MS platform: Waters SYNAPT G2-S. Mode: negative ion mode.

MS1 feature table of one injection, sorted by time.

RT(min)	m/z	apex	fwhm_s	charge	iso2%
9.74	201.857	4.0e2	125	-	-
9.74	374.806	3.7e2	20	-	-
9.74	433.180	3.6e2	53	-	-
9.74	778.635	3.5e2	37	-	-
9.74	179.054	3.3e2	20	-	-
9.74	544.813	3.2e2	57	-	-
9.74	610.800	3.1e2	163	-	-
9.74	718.680	2.7e2	40	-	-
9.74	814.754	1.8e2	37	-	-
9.82	114.948	1.0e3	157	-	-
9.82	342.869	6.1e2	57	-	-
9.82	339.178	5.2e2	25	-	-
9.82	431.183	5.2e2	65	-	-
9.82	458.856	4.5e2	82	-	-
9.82	510.785	4.4e2	65	-	-
9.82	678.698	3.9e2	32	-	-
9.82	734.642	3.5e2	42	-	-
9.82	187.096	3.5e2	100	-	-
9.82	832.648	2.6e2	40	-	-
9.82	569.822	2.3e2	33	-	-
9.82	206.895	2.3e2	60	-	-
9.82	542.728	2.2e2	45	-	-
9.82	474.747	1.7e2	25	-	-
9.88	190.926	1.2e3	98	-	-
9.88	670.745	5.7e2	60	-	-
9.88	814.668	4.9e2	77	-	-
9.88	830.643	4.3e2	93	-	-
9.88	102.932	4.1e2	40	-	-
9.88	553.849	3.1e2	28	-	-
9.88	191.054	3.0e2	69	-	-
9.88	846.600	2.7e2	60	-	-
9.96	212.908	9.2e2	94	-	-
9.96	840.757	7.8e2	37	-	-
9.96	694.760	6.9e2	28	-	-
9.96	448.812	6.6e2	33	-	-
9.96	406.845	6.2e2	114	-	-
9.96	798.696	5.1e2	85	-	-
9.96	492.802	4.9e2	109	-	-
9.96	688.815	4.7e2	122	-	-
9.96	129.928	4.7e2	77	-	-
